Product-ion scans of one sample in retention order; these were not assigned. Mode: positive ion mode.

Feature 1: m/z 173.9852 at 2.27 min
tall, >25% | 87.079 / 90.949 / 113.063 / 113.940 / 116.070 / 128.992 / 131.978 / 132.960 / 150.012 / 150.975 / 151.014 / 151.128 / 155.971 / 156.104 / 170.018 / 172.074 / 173.986
medium, 5-25% | 98.977 / 130.064 / 139.109 / 152.987 / 153.054 / 166.940 / 171.916

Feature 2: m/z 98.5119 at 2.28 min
tall, >25% | 87.004 / 90.948 / 96.010

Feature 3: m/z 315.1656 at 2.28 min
tall, >25% | 114.067 / 315.169
medium, 5-25% | 102.091 / 109.068 / 114.040 / 155.133 / 180.099 / 186.150 / 208.098 / 210.116 / 236.092 / 245.171 / 253.119 / 254.120 / 260.092 / 270.130 / 270.164 / 278.099 / 279.117 / 280.095 / 292.839 / 295.133 / 297.144 / 301.166 / 306.125 / 313.136 / 313.192 / 313.216

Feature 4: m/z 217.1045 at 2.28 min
tall, >25% | 150.968 / 172.098 / 174.985 / 217.106
medium, 5-25% | 83.083 / 86.098 / 102.971 / 104.031 / 126.020 / 138.053 / 142.954 / 148.112 / 154.085 / 155.971 / 160.138 / 162.007 / 163.091 / 166.011 / 170.061 / 172.134 / 173.985 / 189.053 / 195.132 / 198.123 / 200.103 / 206.027 / 208.076

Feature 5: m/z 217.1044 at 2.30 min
tall, >25% | 172.096 / 217.104
medium, 5-25% | 86.102 / 104.032 / 114.046 / 120.055 / 130.087 / 139.011 / 150.965 / 164.042 / 172.063 / 173.079 / 173.984 / 176.021 / 194.036 / 195.017 / 200.092 / 200.131 / 204.037
short, <5% | 98.973 / 139.113 / 145.084 / 167.064 / 169.075 / 174.958 / 175.967 / 189.126 / 199.088

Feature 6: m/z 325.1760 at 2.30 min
tall, >25% | 325.174
medium, 5-25% | 79.045 / 112.111 / 116.105 / 127.047 / 135.097 / 153.099 / 155.113 / 161.106 / 164.070 / 169.013 / 173.091 / 174.997 / 181.095 / 225.124 / 227.129 / 239.130 / 261.020 / 266.036 / 268.086 / 268.209 / 279.112 / 280.113 / 305.177 / 308.185 / 309.833 / 319.992 / 323.123

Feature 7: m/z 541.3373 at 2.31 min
tall, >25% | 191.071 / 541.339
medium, 5-25% | 129.139 / 248.129 / 377.257 / 498.498
short, <5% | 112.111 / 165.094 / 192.074 / 268.162 / 277.193 / 297.067 / 337.186 / 361.093 / 362.244 / 377.288 / 378.256 / 392.105 / 423.168 / 427.662 / 433.934 / 458.267 / 458.298 / 507.488 / 508.004 / 519.000 / 539.128 / 539.362

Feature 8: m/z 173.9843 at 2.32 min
tall, >25% | 87.049 / 114.086 / 128.983 / 132.957 / 133.105 / 140.069 / 143.054 / 149.033 / 150.025 / 150.963 / 151.060 / 155.976 / 156.103 / 160.066 / 173.983
medium, 5-25% | 116.072 / 131.974 / 133.087 / 134.974 / 142.952 / 144.057 / 149.934 / 156.979 / 157.111 / 158.091 / 164.064

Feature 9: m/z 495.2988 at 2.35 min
tall, >25% | 495.298
medium, 5-25% | 155.119 / 171.151 / 226.097 / 466.266 / 478.268 / 493.282
short, <5% | 85.122 / 112.109 / 192.062 / 208.098 / 225.088 / 237.905 / 239.104 / 271.103 / 324.157 / 338.138 / 350.145 / 362.159 / 362.192 / 369.221 / 421.210 / 424.260 / 452.258 / 475.241 / 476.190 / 481.260 / 493.153

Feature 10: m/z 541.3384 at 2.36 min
tall, >25% | 377.252 / 541.338
medium, 5-25% | 130.084 / 155.121 / 161.055 / 163.074 / 177.136 / 179.085 / 191.069 / 206.113 / 248.129 / 276.159 / 277.017 / 319.206 / 336.165 / 360.221 / 364.170 / 372.241 / 395.483 / 458.262 / 459.263 / 460.495 / 461.101 / 507.497 / 521.229 / 532.740 / 538.217 / 539.310

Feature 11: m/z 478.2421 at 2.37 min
tall, >25% | 146.060 / 192.064
medium, 5-25% | 147.063 / 174.054 / 193.073 / 233.152 / 251.160 / 269.174 / 270.177 / 279.131 / 475.201 / 476.163 / 476.244 / 478.244
short, <5% | 114.062 / 120.081 / 138.074 / 205.118 / 216.129 / 223.105 / 234.080 / 236.042 / 284.132 / 286.128 / 374.184 / 460.208 / 462.076 / 476.205

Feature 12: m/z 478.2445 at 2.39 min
tall, >25% | 146.059 / 192.065
medium, 5-25% | 120.080 / 128.052 / 147.065 / 174.055 / 193.068 / 269.175 / 476.244 / 478.238
short, <5% | 114.063 / 133.074 / 175.062 / 181.055 / 191.143 / 210.070 / 215.134 / 217.119 / 221.164 / 251.166 / 293.983 / 333.157 / 381.660 / 390.148 / 430.199 / 475.170 / 475.237 / 476.200

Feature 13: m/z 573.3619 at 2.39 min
tall, >25% | 269.176
medium, 5-25% | 160.073 / 163.114 / 173.066 / 193.124 / 225.065 / 233.162 / 251.164 / 253.149 / 270.177 / 285.150 / 287.189 / 428.109 / 452.157 / 470.220 / 490.203 / 542.281 / 556.281 / 570.202 / 570.230 / 570.290
short, <5% | 177.106 / 186.077 / 293.089 / 327.123 / 402.033 / 405.134 / 573.353

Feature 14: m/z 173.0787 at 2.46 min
tall, >25% | 128.048 / 146.059 / 173.079
medium, 5-25% | 109.061 / 128.106 / 128.120 / 132.002 / 132.044 / 132.961 / 139.013 / 146.998 / 147.059 / 149.943 / 150.016 / 150.965 / 151.020 / 155.070 / 155.975 / 160.858 / 167.007

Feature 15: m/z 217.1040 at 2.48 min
tall, >25% | 217.105
medium, 5-25% | 83.006 / 94.898 / 111.982 / 114.951 / 116.988 / 123.095 / 129.997 / 133.928 / 134.989 / 150.967 / 151.978 / 153.092 / 155.081 / 155.972 / 157.083 / 160.015 / 162.003 / 170.073 / 173.990 / 174.979 / 185.015 / 185.106 / 192.980 / 199.024 / 209.982 / 210.984

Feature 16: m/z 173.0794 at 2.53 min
tall, >25% | 173.077
medium, 5-25% | 111.984 / 112.993 / 121.004 / 121.064 / 131.930 / 136.930 / 139.019 / 150.018 / 150.967 / 151.050 / 155.911 / 155.979 / 156.104

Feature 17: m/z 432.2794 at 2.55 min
tall, >25% | 89.059 / 133.084 / 177.110 / 415.255 / 432.277
medium, 5-25% | 82.073 / 86.095 / 136.064 / 161.119 / 173.129 / 184.113 / 207.060 / 215.139 / 221.143 / 227.067 / 248.123 / 258.116 / 271.148 / 283.067 / 294.764 / 297.122 / 319.136 / 325.079 / 389.091 / 414.674 / 415.207 / 417.263 / 430.182

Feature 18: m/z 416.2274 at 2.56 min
tall, >25% | 202.109 / 416.227
medium, 5-25% | 123.117 / 136.077 / 145.052 / 216.126 / 223.109 / 252.069 / 255.067 / 256.070 / 275.103 / 364.934 / 381.186 / 414.235
short, <5% | 120.097 / 127.038 / 129.101 / 156.078 / 184.117 / 188.066 / 204.118 / 216.824 / 225.167 / 314.139 / 329.105 / 337.218 / 342.201 / 410.697

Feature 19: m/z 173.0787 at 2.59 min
tall, >25% | 173.079
medium, 5-25% | 84.960 / 90.949 / 110.101 / 111.048 / 114.096 / 131.994 / 132.956 / 138.994 / 139.016 / 146.058 / 149.935 / 150.987 / 154.047 / 154.830 / 155.976 / 156.101 / 157.978 / 162.010 / 167.803
short, <5% | 155.086 / 168.111

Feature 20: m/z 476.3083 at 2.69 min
tall, >25% | 133.088 / 177.112 / 260.117 / 297.089 / 459.278 / 474.179 / 474.232 / 476.313
medium, 5-25% | 84.046 / 89.059 / 116.070 / 127.037 / 147.072 / 214.253 / 218.122 / 243.181 / 283.181 / 285.118 / 289.085 / 312.148 / 343.125 / 353.028 / 366.219 / 402.181 / 433.212 / 443.145 / 460.203 / 462.217

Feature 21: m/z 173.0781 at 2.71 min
tall, >25% | 149.001 / 150.968 / 173.077
medium, 5-25% | 102.010 / 102.997 / 121.008 / 130.099 / 139.015 / 146.007 / 146.058 / 148.976 / 149.936 / 155.964 / 156.102 / 167.020 / 169.945

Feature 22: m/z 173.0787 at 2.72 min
tall, >25% | 173.078
medium, 5-25% | 126.971 / 139.019 / 150.014 / 150.966 / 151.940 / 155.970 / 157.018 / 168.022 / 170.057 / 171.057
short, <5% | 148.998 / 161.053 / 166.799

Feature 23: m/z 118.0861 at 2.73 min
tall, >25% | 118.085
medium, 5-25% | 102.015 / 114.531

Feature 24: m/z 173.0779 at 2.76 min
tall, >25% | 173.079
medium, 5-25% | 81.906 / 111.045 / 113.094 / 130.993 / 131.955 / 132.005 / 149.937 / 150.011 / 150.049 / 155.973 / 167.015
short, <5% | 102.997 / 132.959

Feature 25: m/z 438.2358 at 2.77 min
tall, >25% | 147.044 / 204.102 / 221.128 / 292.202 / 436.220 / 438.239
medium, 5-25% | 118.042 / 119.048 / 124.082 / 133.063 / 146.063 / 148.039 / 182.082 / 201.057 / 229.157 / 260.133 / 275.176 / 279.132 / 291.063 / 293.195 / 322.142 / 329.154 / 347.132 / 376.213 / 418.224 / 422.172 / 422.484 / 423.165

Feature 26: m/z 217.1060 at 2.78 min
tall, >25% | 173.081 / 217.104
medium, 5-25% | 111.043 / 111.984 / 127.077 / 155.069 / 155.973 / 173.147 / 174.087 / 176.065 / 192.978 / 202.119
short, <5% | 97.991 / 105.073 / 140.006 / 141.064 / 153.093 / 156.064 / 160.996 / 161.057 / 162.055 / 173.039 / 173.981 / 178.139 / 181.124 / 193.973

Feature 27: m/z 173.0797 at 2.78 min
tall, >25% | 150.014 / 173.077
medium, 5-25% | 111.043 / 114.091 / 116.068 / 130.095 / 131.931 / 131.952 / 149.938 / 150.974 / 167.950 / 168.018

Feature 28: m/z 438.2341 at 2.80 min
tall, >25% | 147.046 / 292.201 / 436.223 / 438.236
medium, 5-25% | 86.094 / 119.049 / 120.081 / 146.164 / 148.049 / 172.143 / 179.148 / 201.057 / 204.103 / 218.120 / 229.160 / 263.069 / 275.171 / 279.138 / 291.067 / 293.198 / 296.103 / 322.133 / 323.097 / 348.124 / 349.118 / 365.154 / 420.197 / 436.153

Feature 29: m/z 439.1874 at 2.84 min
tall, >25% | 147.043 / 201.055 / 204.102 / 205.104 / 256.061 / 292.201 / 323.087 / 437.228 / 439.192
medium, 5-25% | 129.138 / 132.065 / 148.050 / 185.061 / 202.062 / 235.074 / 263.075 / 275.176 / 276.181 / 279.029 / 291.069 / 292.069 / 293.208 / 298.104 / 315.135 / 367.161 / 420.239 / 422.157 / 436.222

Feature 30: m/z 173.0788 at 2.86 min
tall, >25% | 155.973 / 173.076
medium, 5-25% | 84.959 / 90.947 / 108.993 / 111.983 / 121.006 / 129.038 / 129.055 / 130.989 / 131.932 / 133.016 / 150.016 / 150.964 / 163.053 / 167.009 / 171.015
short, <5% | 132.954

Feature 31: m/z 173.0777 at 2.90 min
tall, >25% | 173.078
medium, 5-25% | 132.006 / 132.957 / 145.100 / 150.015 / 150.061 / 150.965 / 153.024 / 155.105 / 155.976 / 162.011
short, <5% | 149.940

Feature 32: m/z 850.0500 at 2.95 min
tall, >25% | 808.006 / 850.050
medium, 5-25% | 116.064 / 207.066 / 213.126 / 216.065 / 276.119 / 284.068 / 319.931 / 331.149 / 355.203 / 357.117 / 371.202 / 372.990 / 413.208 / 431.952 / 451.949 / 464.089 / 547.217 / 563.971 / 655.965 / 667.724 / 675.979 / 680.250 / 689.459 / 694.983 / 741.348 / 809.007

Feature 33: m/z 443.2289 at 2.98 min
tall, >25% | 443.225
medium, 5-25% | 114.100 / 131.130 / 225.091 / 226.093 / 267.107 / 285.118 / 423.109 / 441.152 / 441.224 / 441.303
short, <5% | 132.059 / 146.079 / 192.069 / 193.242 / 204.114 / 216.017 / 229.167 / 260.950 / 310.156 / 328.168 / 365.178 / 371.157 / 399.230 / 401.207 / 418.192 / 425.206 / 427.114

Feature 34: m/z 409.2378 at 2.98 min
tall, >25% | 86.096 / 209.103 / 217.135 / 409.236
medium, 5-25% | 110.070 / 120.080 / 128.061 / 129.102 / 132.100 / 148.076 / 188.077 / 194.124 / 201.115 / 215.151 / 233.174 / 251.141 / 257.081 / 264.040 / 274.147 / 291.142 / 302.128 / 323.192 / 337.682 / 358.109 / 371.212 / 392.169 / 394.151 / 403.223

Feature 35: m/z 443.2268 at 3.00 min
tall, >25% | 131.130 / 443.228
medium, 5-25% | 120.080 / 165.073 / 167.058 / 191.046 / 207.085 / 216.087 / 220.129 / 225.090 / 226.099 / 233.039 / 255.099 / 269.160 / 271.178 / 285.111 / 301.152 / 306.151 / 309.100 / 327.210 / 369.266 / 393.396 / 409.796 / 417.101 / 424.144 / 424.236 / 441.202 / 441.677

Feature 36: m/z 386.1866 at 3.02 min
tall, >25% | 122.094 / 127.044 / 133.027 / 148.048 / 182.049 / 191.084 / 199.846 / 200.118 / 210.043 / 250.230 / 252.039 / 261.101 / 269.184 / 276.122 / 277.056 / 279.113 / 280.138 / 283.055 / 301.073 / 310.136 / 333.163 / 348.189 / 366.200 / 368.174 / 377.155 / 380.274 / 383.424 / 384.272

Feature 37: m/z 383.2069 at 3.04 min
tall, >25% | 131.088 / 145.095 / 180.107 / 200.121 / 256.957 / 269.159 / 328.089 / 329.174 / 340.125 / 347.190 / 365.169 / 365.198 / 368.180 / 381.195
medium, 5-25% | 167.087 / 190.087 / 217.086 / 253.154 / 273.155 / 275.189 / 301.186 / 312.140 / 329.208 / 358.697 / 367.240 / 369.092 / 380.879 / 381.161

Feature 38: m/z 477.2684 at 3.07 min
tall, >25% | 120.080 / 187.145 / 215.136 / 263.139 / 362.207 / 477.266
medium, 5-25% | 116.070 / 130.085 / 136.063 / 159.062 / 171.077 / 188.148 / 208.898 / 216.154 / 245.078 / 249.096 / 261.155 / 264.142 / 301.066 / 312.124 / 331.224 / 334.122 / 343.162 / 363.210 / 381.127 / 459.284 / 474.296 / 475.268

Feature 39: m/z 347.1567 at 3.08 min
tall, >25% | 345.205 / 347.156
medium, 5-25% | 84.084 / 97.100 / 105.070 / 107.050 / 127.036 / 129.095 / 131.083 / 158.071 / 195.096 / 204.066 / 211.094 / 232.110 / 243.112 / 256.072 / 258.112 / 263.085 / 288.128 / 291.139 / 298.037 / 299.098 / 300.130 / 302.192 / 311.082 / 323.691 / 326.205 / 345.102

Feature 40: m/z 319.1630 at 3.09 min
tall, >25% | 246.136 / 257.164 / 319.164
medium, 5-25% | 107.084 / 118.085 / 121.092 / 124.074 / 159.090 / 160.073 / 186.097 / 188.977 / 195.082 / 200.147 / 209.129 / 211.084 / 213.117 / 214.056 / 227.085 / 227.124 / 228.109 / 231.111 / 247.146 / 283.111 / 297.088 / 301.154 / 302.156 / 303.152 / 317.136

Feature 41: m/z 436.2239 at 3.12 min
tall, >25% | 265.085 / 436.226
medium, 5-25% | 130.083 / 133.068 / 161.095 / 172.145 / 181.088 / 191.077 / 201.069 / 203.084 / 209.133 / 237.095 / 247.074 / 250.017 / 275.173 / 291.079 / 292.143 / 311.092 / 322.149 / 339.211 / 348.128 / 362.652 / 390.112 / 417.229 / 419.200 / 419.256 / 434.209 / 434.266

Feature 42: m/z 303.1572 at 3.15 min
tall, >25% | 133.066 / 147.081 / 173.095 / 267.138
medium, 5-25% | 84.081 / 121.063 / 123.052 / 133.027 / 134.095 / 143.094 / 145.068 / 148.082 / 173.070 / 173.138 / 176.107 / 177.097 / 181.065 / 191.106 / 193.068 / 203.143 / 222.102 / 238.228 / 239.109 / 249.116 / 257.100 / 266.167 / 276.167 / 301.133

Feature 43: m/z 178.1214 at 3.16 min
tall, >25% | 178.122
medium, 5-25% | 98.975 / 116.982 / 119.048 / 151.114 / 156.970 / 172.972
short, <5% | 159.114

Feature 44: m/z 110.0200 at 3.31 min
tall, >25% | 87.004 / 96.009 / 99.013
medium, 5-25% | 82.998 / 105.015

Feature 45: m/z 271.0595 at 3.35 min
tall, >25% | 271.059
medium, 5-25% | 169.065 / 197.057 / 215.069 / 225.055 / 269.131
short, <5% | 85.087 / 86.094 / 123.116 / 128.023 / 131.083 / 143.096 / 145.029 / 149.134 / 153.052 / 156.141 / 159.119 / 172.056 / 184.949 / 187.107 / 194.039 / 194.124 / 194.201 / 203.047 / 206.762 / 245.910 / 248.084 / 253.136

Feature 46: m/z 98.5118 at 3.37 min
tall, >25% | 87.011 / 96.011 / 98.512
medium, 5-25% | 87.502

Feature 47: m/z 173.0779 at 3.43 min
tall, >25% | 173.078
medium, 5-25% | 86.098 / 97.059 / 111.985 / 114.090 / 122.022 / 139.077 / 149.940 / 150.015 / 155.108
short, <5% | 84.959 / 149.002 / 150.961

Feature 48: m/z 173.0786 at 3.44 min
tall, >25% | 173.076
medium, 5-25% | 127.070 / 145.084 / 147.069 / 149.935 / 150.062 / 150.972 / 153.008 / 154.081 / 163.063 / 167.012 / 167.951 / 170.083
short, <5% | 90.904 / 131.923 / 133.840 / 133.861

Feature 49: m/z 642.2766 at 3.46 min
tall, >25% | 136.075 / 188.073 / 306.141 / 606.252
medium, 5-25% | 109.038 / 205.099 / 237.117 / 260.136 / 264.138 / 265.123 / 307.140 / 307.159 / 320.130 / 337.143 / 338.147 / 420.168 / 421.184 / 438.185 / 469.214 / 512.146 / 559.344 / 560.260 / 592.925 / 621.137 / 624.261 / 625.273 / 639.237 / 640.214

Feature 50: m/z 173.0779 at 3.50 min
tall, >25% | 173.078
medium, 5-25% | 104.007 / 109.100 / 114.089 / 122.017 / 131.919 / 131.973 / 136.076 / 145.059 / 146.061 / 149.005 / 150.008 / 150.969
short, <5% | 133.969 / 137.100 / 168.941

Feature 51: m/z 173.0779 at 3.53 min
tall, >25% | 173.078
medium, 5-25% | 121.006 / 125.985 / 132.046 / 149.002 / 150.016 / 150.970 / 156.088 / 158.015 / 170.048

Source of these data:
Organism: Mus musculus
Acquired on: maXis
Project: CalTech murine model autism study
Accession: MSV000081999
